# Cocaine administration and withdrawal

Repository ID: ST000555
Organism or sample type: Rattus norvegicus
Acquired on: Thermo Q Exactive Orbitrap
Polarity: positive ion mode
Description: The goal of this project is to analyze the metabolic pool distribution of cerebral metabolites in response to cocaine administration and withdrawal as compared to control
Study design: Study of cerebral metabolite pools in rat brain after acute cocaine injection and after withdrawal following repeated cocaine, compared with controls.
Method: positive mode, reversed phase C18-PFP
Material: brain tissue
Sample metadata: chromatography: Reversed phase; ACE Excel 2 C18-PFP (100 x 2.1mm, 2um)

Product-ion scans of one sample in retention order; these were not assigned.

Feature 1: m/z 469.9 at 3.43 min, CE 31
262.2 12
305.3 11
308.8 13
313.3 11
324.9 18
329.6 16
340.4 12
341.3 11
367.5 18
369.3 15
381.2 23
383.1 12
385.3 16
396.3 56
407.9 39
409.1 24
410.0 16
411.3 16
412.3 13
420.7 23
423.2 25
424.1 30
425.3 34
426.2 16
427.1 13
433.2 12
437.3 23
438.2 12
441.4 31
442.5 15
449.9 15
451.3 100
452.2 82
453.3 24
460.4 35
462.7 34

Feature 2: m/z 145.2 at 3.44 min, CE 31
85.1 100
86.2 7
99.1 4
103.1 5
127.1 53

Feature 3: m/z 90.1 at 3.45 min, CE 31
61.1 24
62.0 73
72.1 100

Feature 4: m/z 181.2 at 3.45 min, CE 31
133.1 52
134.1 100
135.1 37
136.1 4
162.0 3

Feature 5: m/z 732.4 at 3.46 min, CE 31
504.1 12
530.8 12
551.2 23
552.2 20
629.5 15
630.8 14
635.0 19
640.6 12
651.6 15
664.4 14
670.5 12
672.2 12
675.0 18
675.8 15
678.5 12
681.8 11
687.2 22
687.9 19
690.9 24
696.0 15
699.4 100
700.6 86
703.5 13
709.2 60
710.5 31
712.2 17
713.4 42
714.3 42
715.5 45
716.4 15
718.6 47
720.1 51
720.7 13
721.8 50
723.5 13
732.5 13

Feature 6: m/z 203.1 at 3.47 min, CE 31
156.1 18
159.1 100
160.1 6
184.0 13
185.1 22
186.2 10

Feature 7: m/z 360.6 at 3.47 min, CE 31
163.1 6
201.4 6
218.2 49
244.3 6
258.4 5
259.5 9
261.6 6
275.6 15
276.3 96
288.1 22
298.2 6
299.4 16
300.3 7
301.3 40
302.3 13
303.3 100
304.1 6
305.2 5
311.3 17
312.2 36
313.2 62
314.3 31
315.4 5
316.3 17
317.2 28
327.3 9
328.4 7
331.2 9
332.0 5
333.4 8
340.4 7
341.2 35
342.2 33
343.3 26
344.4 9
361.0 7

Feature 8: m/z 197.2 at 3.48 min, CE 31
119.2 3
124.1 100
134.1 6
136.1 7
137.1 8
138.1 7
148.1 4
150.0 6
151.0 5
152.2 11
153.3 4
154.2 6
155.1 4
163.1 31
164.1 26
165.0 12
166.1 7
168.1 21
170.1 6
178.2 47
179.1 19
180.1 35
181.1 6

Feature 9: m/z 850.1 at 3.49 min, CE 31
431.2 8
631.6 17
642.3 9
660.3 9
673.9 13
723.7 20
742.9 19
746.2 15
752.1 73
752.9 9
759.9 18
760.7 10
770.3 9
773.0 8
775.7 41
776.6 15
779.2 9
780.2 9
783.8 11
785.1 100
785.9 34
786.8 8
787.6 11
802.2 11
805.6 7
809.4 28
810.3 11
814.7 12
828.3 21
829.2 10
832.2 74
833.3 7
834.4 13
837.5 24
838.6 8
839.4 14

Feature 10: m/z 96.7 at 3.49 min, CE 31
55.2 55
67.9 7
69.2 100
79.2 25
97.1 7

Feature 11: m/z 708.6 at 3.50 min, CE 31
380.3 29
381.0 13
523.4 5
532.3 7
559.9 10
564.6 4
572.9 4
573.8 11
584.7 10
601.9 3
620.4 4
625.7 6
631.7 75
632.6 11
635.7 5
660.3 5
662.9 6
664.8 11
665.6 5
671.8 9
674.0 6
675.0 23
676.0 5
683.4 7
684.5 7
685.3 4
687.8 4
690.6 11
691.7 7
692.5 6
693.5 18
694.8 14
695.5 10
696.6 8
698.1 100
699.5 5

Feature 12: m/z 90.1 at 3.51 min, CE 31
60.5 4
61.3 23
62.0 88
72.1 100
73.2 4

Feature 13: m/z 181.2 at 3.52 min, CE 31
132.2 3
133.1 59
134.1 100
135.1 29
149.1 7
162.0 3

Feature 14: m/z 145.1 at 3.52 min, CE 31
85.1 100
86.1 6
99.2 4
103.1 4
127.0 55

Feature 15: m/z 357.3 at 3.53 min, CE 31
340.2 93
348.7 100

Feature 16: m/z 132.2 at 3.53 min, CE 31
86.1 100

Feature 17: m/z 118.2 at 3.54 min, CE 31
72.1 100

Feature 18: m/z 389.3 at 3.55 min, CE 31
312.4 15
313.2 100
314.3 16
324.3 6
325.3 48
326.2 12
342.3 4
343.2 17
344.2 5
370.4 13
371.3 80
372.2 22

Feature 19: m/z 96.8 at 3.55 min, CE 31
55.1 9
67.1 12
68.1 12
69.1 100
79.1 55
97.0 11

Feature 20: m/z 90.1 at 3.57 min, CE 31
57.3 5
58.1 4
60.6 10
61.2 17
62.0 84
72.0 100
73.1 10
90.2 4

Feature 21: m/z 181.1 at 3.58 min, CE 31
132.3 5
133.2 64
134.1 100
135.1 24
149.1 9
162.0 4

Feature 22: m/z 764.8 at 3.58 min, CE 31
304.7 13
305.3 5
354.3 5
452.6 18
453.5 4
495.3 5
502.5 5
513.3 6
595.4 13
596.0 5
608.4 100
609.4 34
610.3 6
634.7 7
636.1 5
645.1 31
646.6 5
651.9 10
677.9 12
678.6 22
685.0 47
686.0 8
687.6 6
688.4 4
692.7 6
701.6 18
707.3 12
708.6 68
709.5 12
710.1 6
717.9 39
718.5 13
727.7 9
737.0 18
749.8 5
750.5 15

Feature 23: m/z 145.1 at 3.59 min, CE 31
85.1 100
86.1 6
99.1 3
103.1 4
127.2 52

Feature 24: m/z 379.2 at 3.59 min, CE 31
362.2 92
370.7 100

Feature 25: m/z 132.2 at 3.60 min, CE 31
86.2 100

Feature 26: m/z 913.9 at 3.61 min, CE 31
563.8 19
673.5 23
679.4 21
748.4 26
756.6 32
764.5 35
803.1 25
821.2 20
833.7 30
845.0 76
845.8 38
846.8 21
848.6 24
849.2 20
851.8 36
852.6 26
855.2 55
865.9 25
871.0 27
880.7 27
882.0 63
882.9 66
884.8 41
890.3 25
891.3 60
892.2 34
894.5 92
895.4 100
896.3 72
897.2 29
898.1 25
899.0 28
900.1 53
901.2 77
903.8 19
905.0 50

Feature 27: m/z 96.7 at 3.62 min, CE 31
55.1 26
68.0 6
69.1 100
79.2 38

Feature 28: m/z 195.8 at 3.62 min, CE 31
151.1 4
154.2 7
163.4 15
164.0 100
167.2 3
168.1 3
177.1 9
178.0 13
179.1 3

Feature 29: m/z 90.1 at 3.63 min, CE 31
59.1 4
60.9 12
61.9 52
72.1 100
73.1 4

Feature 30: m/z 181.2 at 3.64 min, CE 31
132.3 4
133.2 62
134.1 100
135.1 23
149.1 5
162.0 4
